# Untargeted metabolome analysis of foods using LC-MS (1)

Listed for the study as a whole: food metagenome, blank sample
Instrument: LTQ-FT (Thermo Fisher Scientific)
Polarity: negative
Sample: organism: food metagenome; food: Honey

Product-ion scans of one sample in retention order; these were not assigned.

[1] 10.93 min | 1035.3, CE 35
951.0   100
545.6   75
709.1   44
1011.8   32
1006.0   28

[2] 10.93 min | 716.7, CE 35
548.6   100
632.5   91
464.5   46
380.7   31
548.0   24
631.8   20
296.7   5
631.0   3

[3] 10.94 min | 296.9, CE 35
128.8   100
212.8   44

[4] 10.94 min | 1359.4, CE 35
1076.5   100
1077.2   78
854.5   35
681.1   30
1175.0   19
1196.7   19

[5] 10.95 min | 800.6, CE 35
632.3   100
716.5   52
548.2   46
715.9   40
464.5   14
754.0   10
380.9   5
522.1   5
549.0   4
639.0   4

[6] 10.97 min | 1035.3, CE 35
854.8   100
732.3   77
710.3   76
873.1   73
333.0   72
944.6   67
969.9   62
649.1   40
421.4   26

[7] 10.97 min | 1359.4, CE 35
1340.2   100
1217.5   97
1077.1   96
931.0   75

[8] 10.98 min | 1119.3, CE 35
967.2   100
939.0   66
1003.0   53
926.6   42
977.4   40
782.6   37
765.1   37
902.1   33
999.4   31
740.1   28

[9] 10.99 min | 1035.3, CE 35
546.1   100
895.7   64
746.6   42
874.1   34
862.2   9
1016.4   7

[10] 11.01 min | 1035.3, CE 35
754.4   100
717.4   52
546.1   29
772.0   24

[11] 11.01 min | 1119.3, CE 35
955.3   100
957.3   87
950.9   65
1058.3   60
926.7   41
956.7   37
633.2   24
896.6   13
837.2   12
675.2   12

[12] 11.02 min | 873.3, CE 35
788.3   100
789.1   37
827.2   36
813.1   26
384.2   26
385.3   26
618.7   25
786.8   25
781.6   24
699.2   20

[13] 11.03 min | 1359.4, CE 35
709.4   100
1329.3   75
1300.2   61
517.2   56
1071.7   51
1340.6   42
772.0   25

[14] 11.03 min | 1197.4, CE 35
908.2   100
708.4   75
527.5   66
1175.1   64
1035.8   63
545.4   58
737.2   39
1057.6   28
916.4   27
1137.9   24

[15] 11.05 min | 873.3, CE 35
792.4   100
616.6   46
547.3   42
775.3   35
695.5   29
541.1   22
842.5   21
415.0   20
385.1   19
434.0   18

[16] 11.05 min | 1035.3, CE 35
938.6   100
386.3   77
546.7   33
547.5   22
564.7   18

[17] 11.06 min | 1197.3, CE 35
1178.6   100
927.7   86
1107.5   33
989.2   30

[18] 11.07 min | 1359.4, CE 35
1196.9   100
1288.4   79

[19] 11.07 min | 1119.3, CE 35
553.0   100
999.6   50
773.4   47
919.1   46
984.6   46
795.3   32
777.1   28
855.0   25
956.8   18
817.2   16

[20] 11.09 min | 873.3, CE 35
711.0   100
792.2   69
548.3   69
855.6   50
383.6   48
853.5   46
333.3   42
549.2   37
760.2   37
547.6   37

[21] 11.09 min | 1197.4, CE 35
878.3   100
1116.7   73
1138.1   68
1036.3   58

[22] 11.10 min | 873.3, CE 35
813.7   100
858.6   80
583.3   67
844.0   55
843.4   35
616.3   33
386.3   31
473.0   27
814.4   23
662.7   20

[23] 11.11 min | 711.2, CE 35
665.3   100
620.0   9
548.3   7
651.7   6
459.4   5
387.4   5
595.4   4
356.8   4
621.0   3
545.3   3

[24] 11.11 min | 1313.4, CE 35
1031.3   100
869.3   52
545.3   51
707.3   28
665.0   14
503.0   13
605.0   8
1133.3   7
911.3   4
1151.3   3

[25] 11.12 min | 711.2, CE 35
665.3   100
531.3   19
421.2   15
529.2   5
456.2   5
630.3   4
383.3   4
583.6   4
546.3   4
422.2   4

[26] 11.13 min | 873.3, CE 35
784.5   100
596.3   70
738.4   69
676.0   52
383.7   47
853.3   47
276.3   38
609.3   35
711.3   28
665.5   28

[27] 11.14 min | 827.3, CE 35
545.3   100
383.2   41
647.3   31
665.4   28
341.0   22
485.3   20
503.0   19
664.3   18
442.8   16
663.3   14

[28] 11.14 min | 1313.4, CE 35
1031.4   100
869.4   50
545.3   47
707.3   23
503.0   15
665.1   11
605.0   6
1133.4   6
749.1   5
383.3   4

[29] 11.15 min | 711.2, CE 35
665.1   100
550.4   63
532.3   55
622.3   39
423.1   20
621.4   19
483.2   17
604.2   16
694.5   16
531.1   13

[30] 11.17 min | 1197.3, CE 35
1034.3   100
872.5   55
1178.7   25
442.5   16

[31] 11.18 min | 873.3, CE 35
808.4   100
853.2   49
819.4   30
546.4   28
759.6   16
711.3   15
664.6   14
533.5   14
385.2   11
587.4   10

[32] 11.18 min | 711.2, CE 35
665.2   100
622.3   15
531.3   8
604.3   8
532.3   7
306.0   6
533.0   5
550.4   4
535.1   4
585.2   4

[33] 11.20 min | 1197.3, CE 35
1037.4   100
974.6   54
869.2   32
708.0   30
1177.5   22
871.2   17

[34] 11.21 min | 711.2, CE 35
665.1   100
550.3   4
694.4   4
665.9   4
652.0   3
532.1   3
485.1   2

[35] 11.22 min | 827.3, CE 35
545.2   100
383.2   37
503.2   20
665.2   15
647.3   13
341.1   12
442.9   11
485.2   6
707.1   3
587.2   3

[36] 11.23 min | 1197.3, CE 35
1034.3   100
545.4   96
1035.6   39

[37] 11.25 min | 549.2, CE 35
502.9   100
441.6   44
485.3   14

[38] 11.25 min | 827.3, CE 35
545.2   100
383.2   54
647.3   17
503.1   14
341.0   13
442.9   13
665.3   12
485.3   4
663.4   3
322.9   3

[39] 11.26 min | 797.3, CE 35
665.2   100
779.4   22
633.5   13
635.5   13
503.0   13
634.5   12
537.4   8
695.9   6
617.4   6
707.1   4

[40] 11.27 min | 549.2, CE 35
385.1   100
458.4   36

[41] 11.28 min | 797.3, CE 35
665.2   100
502.9   12
545.2   5
341.0   5
605.2   5
587.1   5
443.0   4

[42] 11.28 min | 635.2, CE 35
503.2   100
341.1   26
425.0   9
442.9   8
383.2   6
485.0   6
221.1   4
323.1   3
340.4   2

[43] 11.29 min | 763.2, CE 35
259.0   100
665.3   5

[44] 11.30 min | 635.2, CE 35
503.1   100
340.9   40
424.9   8
443.0   7
383.2   5
485.1   4
412.9   3
221.1   3
323.1   2

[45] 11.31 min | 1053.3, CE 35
729.4   100
989.3   92
692.8   61

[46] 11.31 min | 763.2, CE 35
259.0   100
665.3   13
745.4   4
383.3   3
545.4   2

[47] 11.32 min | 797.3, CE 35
665.2   100
503.2   8
293.3   8
401.1   5
605.1   3

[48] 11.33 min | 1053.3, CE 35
989.5   100

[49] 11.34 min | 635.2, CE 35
503.2   100
341.0   39
425.0   13
383.2   8
484.9   6
443.0   5
221.0   4
323.2   3
280.6   2

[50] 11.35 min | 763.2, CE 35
259.0   100
665.3   46
545.2   8
745.4   6
340.9   5
383.2   4
601.2   3
502.8   3

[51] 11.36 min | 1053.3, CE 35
489.0   100
727.0   89
973.7   56

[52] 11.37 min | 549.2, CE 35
504.3   100
503.5   17
342.0   8
486.0   7
425.1   5
341.2   4

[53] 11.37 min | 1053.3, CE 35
990.7   100

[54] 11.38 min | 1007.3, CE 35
970.4   100
503.6   97
810.3   72
340.5   36

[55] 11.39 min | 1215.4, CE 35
814.9   100
815.8   56
1194.9   39

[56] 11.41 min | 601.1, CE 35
503.2   100
383.3   74
583.3   69
340.9   68
439.1   53
259.1   38
221.0   29
425.0   22
178.9   21
541.2   16

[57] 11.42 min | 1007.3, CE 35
970.5   100
877.2   65
870.3   51
706.7   12

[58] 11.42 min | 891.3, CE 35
872.1   100
760.3   97
827.3   61
873.4   42
800.4   41

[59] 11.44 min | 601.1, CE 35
503.3   100
383.1   75
341.0   67
583.2   67
439.2   50
221.1   34
259.0   30
178.9   27
425.0   20
541.3   13

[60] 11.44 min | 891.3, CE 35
872.0   100
553.2   42
729.6   41
728.1   40
762.2   31
660.3   28

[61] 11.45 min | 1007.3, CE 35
953.5   100
564.1   96
503.3   76
987.1   72
339.4   64
874.0   46

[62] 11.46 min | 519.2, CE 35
483.3   100
453.3   73
399.3   56
221.1   19
383.2   15
501.2   13
179.0   10
237.2   6
423.2   5
465.3   4

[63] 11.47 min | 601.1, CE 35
503.2   100
383.2   53
583.2   41
439.1   37
341.0   33
259.1   25
221.1   23
425.0   18
179.0   16
541.1   10

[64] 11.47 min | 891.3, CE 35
526.1   100
660.1   87
872.0   76
640.0   58
760.0   19

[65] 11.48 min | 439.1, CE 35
421.2   100
178.9   70
221.2   61
263.1   39
341.0   30
161.0   29
323.0   20
277.1   19
379.1   19
262.5   15

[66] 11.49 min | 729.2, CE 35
665.2   100
502.9   63
666.3   47
405.1   45
549.5   29
386.1   24
545.2   23
532.3   21
403.2   19
404.1   15

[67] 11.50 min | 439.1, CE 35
421.2   100
179.0   83
221.1   67
263.0   66
161.0   40
341.0   30
323.1   27
379.2   15
277.1   12
143.1   6

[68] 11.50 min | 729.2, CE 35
665.0   100
666.4   92
325.1   54
403.4   44
501.4   28
621.5   26
485.3   24
367.4   21
708.5   19
386.9   10

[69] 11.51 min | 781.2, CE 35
505.3   100
601.2   40
504.4   30
503.3   29
602.9   26
422.4   23
519.5   22
603.5   22
585.2   21
442.8   15

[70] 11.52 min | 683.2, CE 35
341.0   100
664.9   58
262.8   24
646.3   22
325.4   20
322.9   13
616.2   9
622.9   7
322.2   7
647.3   7

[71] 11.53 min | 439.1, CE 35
421.1   100
179.0   83
262.9   59
161.0   48
221.1   43
379.1   19
323.1   18
340.9   13
277.0   12
280.9   12

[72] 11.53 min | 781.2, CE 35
505.3   100
504.4   61
602.4   52
603.3   39
503.3   34
259.2   26
485.0   22
501.2   18
762.2   17
261.0   14

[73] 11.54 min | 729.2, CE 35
669.2   100
405.6   66
710.0   62
665.0   59

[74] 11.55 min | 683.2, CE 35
340.9   100
665.0   49
325.3   17
322.8   17
263.0   15
647.2   8
646.2   7
502.9   7
623.1   6
221.1   5

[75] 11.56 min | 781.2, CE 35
504.3   100
601.4   64
602.3   62
503.4   52
519.8   37
603.3   29
505.4   24
259.1   19
484.3   18
680.9   13

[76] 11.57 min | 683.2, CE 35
665.0   100
341.3   92
340.6   64
325.3   31
262.8   24
322.8   22
221.1   22
646.2   18
502.9   15
339.3   15

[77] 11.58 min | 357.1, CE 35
261.0   100
237.1   42
321.1   27
339.1   17
140.9   14
291.2   12
159.0   5
178.8   4
113.0   3
128.9   3

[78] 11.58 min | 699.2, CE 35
357.2   100
340.4   18
356.1   11
339.3   8
519.5   3
520.2   3
341.3   3
358.1   2

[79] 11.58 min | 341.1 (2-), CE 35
179.0   100
160.9   21
183.0   12
143.1   11
221.1   11
281.0   9
112.9   7
118.9   6
100.9   6
323.1   5

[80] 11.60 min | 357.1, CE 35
261.0   100
237.1   45
321.2   35
141.0   26
339.2   22
291.1   19
159.0   6
112.9   4
221.1   4
177.1   3

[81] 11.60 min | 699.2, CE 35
357.2   100
340.4   15
355.3   8
519.8   8
443.0   7
256.3   7
339.3   6
639.2   6
356.2   5
679.9   3

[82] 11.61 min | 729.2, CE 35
503.3   100
709.2   81
367.5   74
711.1   52

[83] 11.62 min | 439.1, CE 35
421.2   100
179.0   90
161.0   74
262.9   44
277.1   40
221.1   39
340.9   27
379.1   18
281.0   17
323.2   16

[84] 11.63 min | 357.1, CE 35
261.0   100
321.2   74
291.2   43
339.2   43
237.1   42
141.0   36
303.2   7
159.0   6
129.0   6
112.9   5

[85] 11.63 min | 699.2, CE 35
357.2   100
679.8   11
546.0   7
340.3   6
341.3   5
355.0   4
195.3   4
535.3   3

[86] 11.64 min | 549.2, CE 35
340.9   100
500.7   32

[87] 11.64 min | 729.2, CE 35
609.6   100
324.0   86
319.1   73
566.8   62
709.8   42

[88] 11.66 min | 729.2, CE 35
710.2   100

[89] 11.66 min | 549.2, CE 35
503.0   100
442.6   28
459.5   18
340.6   16

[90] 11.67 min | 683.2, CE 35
341.0   100
325.3   34
666.1   29
341.9   16
339.1   8
323.1   7
664.9   7
543.5   6
326.3   5
381.4   4

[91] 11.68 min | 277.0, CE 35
96.9   100
78.9   6

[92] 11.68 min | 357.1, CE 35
321.1   100
261.1   77
291.1   62
141.0   55
339.1   54
237.1   32
322.2   14
303.1   14
262.1   10
292.1   8

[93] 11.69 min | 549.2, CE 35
503.0   100
503.6   53
341.0   16
359.4   15
315.0   12

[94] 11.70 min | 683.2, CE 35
325.4   100
341.3   72
342.2   56
503.9   45
623.9   28
324.5   21
666.0   19
618.5   17
339.3   16
665.0   14

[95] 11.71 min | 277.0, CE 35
96.9   100
78.8   4

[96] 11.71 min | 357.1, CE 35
321.1   100
291.1   63
261.1   59
140.9   56
339.1   50
237.1   24
322.1   13
303.1   11
292.2   9
340.1   8

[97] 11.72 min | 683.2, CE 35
325.3   100
594.2   75
647.3   68
666.2   43
341.8   38
335.1   31
340.5   26
339.3   20
618.3   16
522.3   16

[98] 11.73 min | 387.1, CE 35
342.2   100
341.3   49
162.1   12
263.7   11
179.1   7
323.8   3
180.0   3
280.5   2

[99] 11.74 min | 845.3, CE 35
503.3   100
664.7   9
682.9   6
725.0   5
806.1   5
785.1   4
827.0   4
604.3   4
339.4   4
665.4   4

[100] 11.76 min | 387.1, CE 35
342.0   100
341.1   33
323.5   9
263.0   7
324.2   6
161.0   6
180.1   4
162.1   3
179.0   3
264.0   2
